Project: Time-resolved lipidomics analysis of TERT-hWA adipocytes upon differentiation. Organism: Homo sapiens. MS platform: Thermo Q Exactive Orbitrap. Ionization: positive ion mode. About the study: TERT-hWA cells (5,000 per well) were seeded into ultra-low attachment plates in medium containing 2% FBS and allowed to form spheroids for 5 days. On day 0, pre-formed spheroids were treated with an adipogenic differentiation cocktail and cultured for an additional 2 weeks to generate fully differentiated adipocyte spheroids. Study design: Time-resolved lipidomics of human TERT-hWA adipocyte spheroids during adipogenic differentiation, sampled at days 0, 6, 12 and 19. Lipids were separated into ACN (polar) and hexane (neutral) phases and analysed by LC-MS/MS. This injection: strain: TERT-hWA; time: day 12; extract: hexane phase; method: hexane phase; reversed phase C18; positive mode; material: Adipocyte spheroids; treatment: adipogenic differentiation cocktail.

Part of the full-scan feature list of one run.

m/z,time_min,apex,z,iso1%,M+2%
600.4685,20.52,1.5e5,-,-,-
628.4993,20.52,1.3e5,-,-,-
295.2114,20.52,1.1e5,-,-,-
284.2664,20.52,1.1e5,-,-,-
527.3645,20.52,1.1e5,-,-,-
469.3935,20.52,1.1e5,-,-,-
497.4241,20.52,1.1e5,-,-,-
611.5444,20.52,1.1e5,-,-,-
261.1306,20.52,9.6e4,-,-,-
938.8363,20.57,2.9e5,1,72,-
758.2224,20.57,1.9e5,-,-,-
313.2738,20.57,1.9e5,-,-,-
1021.6389,20.57,1.7e5,1,81,-
953.6554,20.57,1.5e5,-,-,-
836.6687,20.57,1.1e5,-,-,-
296.2070,20.57,1.1e5,-,-,-
283.1902,20.57,1.0e5,-,-,-
368.4249,20.57,8.6e4,-,-,-
862.7484,20.57,8.3e4,-,-,-
290.2841,20.57,8.2e4,-,-,-
462.1467,20.57,7.9e4,-,-,-
885.6662,20.61,4.2e5,1,58,51
730.5836,20.61,3.7e5,1,33,-
1031.6736,20.61,3.7e5,1,63,-
408.3688,20.61,3.2e5,-,-,-
268.2117,20.61,2.2e5,-,-,-
269.2103,20.61,1.9e5,-,-,-
1099.6608,20.61,1.7e5,1,78,-
256.1753,20.61,1.5e5,-,-,-
327.3817,20.61,1.4e5,-,-,-
281.2476,20.61,1.3e5,-,-,-
583.3775,20.61,1.1e5,-,-,-
422.2898,20.61,7.6e4,-,-,-
576.3690,20.61,6.4e4,-,-,-
796.8165,20.70,3.1e5,1,56,-
610.5405,20.70,1.4e5,-,-,-
690.6179,20.70,1.2e5,-,-,-
320.3156,20.70,6.4e4,-,-,-
612.5555,20.70,6.3e4,-,-,-
584.5247,20.74,2.9e5,1,47,-
560.4235,20.79,9.6e4,-,-,-
893.7569,20.83,2.9e5,1,74,-
646.4592,20.83,6.2e4,-,-,-
896.7143,20.88,2.2e5,-,-,-
947.7468,20.88,1.8e5,-,-,-
811.7162,20.88,1.1e5,-,-,-
839.7106,20.88,9.4e4,-,-,-
478.1779,20.88,5.5e4,-,-,-
883.7146,20.92,4.0e5,1,65,28
770.8515,20.92,1.4e5,-,-,-
274.8811,20.92,8.9e4,-,-,-
799.6789,20.96,4.2e5,1,52,-
566.8893,20.96,4.1e5,-,-,-
815.7103,20.96,3.0e5,1,52,-
841.6675,20.96,2.9e5,1,54,-
429.2398,20.96,1.3e5,-,-,-
286.2378,20.96,1.2e5,-,-,-
569.4326,20.96,1.1e5,-,-,-
780.7437,20.96,1.1e5,-,-,-
573.8498,20.96,8.3e4,-,-,-
315.1777,20.96,8.1e4,-,-,-
559.5170,20.96,7.3e4,-,-,-
708.5111,20.96,7.2e4,-,-,-
406.2799,20.96,7.0e4,-,-,-
587.5478,20.96,6.1e4,-,-,-
384.2073,20.96,6.0e4,-,-,-
940.8328,21.01,1.3e5,1,79,-
441.2974,21.01,1.1e5,-,-,-
255.0585,21.01,1.0e5,-,-,-
616.8152,21.01,8.2e4,-,-,-
378.9000,21.01,7.9e4,-,-,-
317.1145,21.01,7.7e4,-,-,-
336.1283,21.01,7.6e4,-,-,-
553.4594,21.01,7.6e4,-,-,-
470.2455,21.01,6.7e4,-,-,-
299.1463,21.01,5.8e4,-,-,-
857.6998,21.05,2.8e5,1,62,-
760.8228,21.05,1.5e5,-,-,-
558.8571,21.05,1.1e5,-,-,-
957.7880,21.05,1.0e5,-,-,-
867.6810,21.05,9.0e4,-,-,-
351.0989,21.05,7.8e4,-,-,-
408.9162,21.05,7.1e4,-,-,-
261.1100,21.05,6.9e4,-,-,-
479.3928,21.05,6.3e4,-,-,-
414.1828,21.05,6.3e4,-,-,-
709.8253,21.05,5.8e4,-,-,-
332.2797,21.10,8.4e4,-,-,-
399.3081,21.10,8.3e4,-,-,-
393.2978,21.10,7.9e4,-,-,-
264.9281,21.10,7.6e4,-,-,-
301.9000,21.10,7.2e4,-,-,-
425.2144,21.10,6.7e4,-,-,-
919.7728,21.10,6.6e4,-,-,-
986.9108,21.14,4.0e5,1,63,26
975.7584,21.14,2.1e5,1,65,-
972.8958,21.14,2.1e5,1,67,-
945.8680,21.14,1.2e5,-,-,-
366.2636,21.14,9.2e4,-,-,-
322.1863,21.14,7.7e4,-,-,-
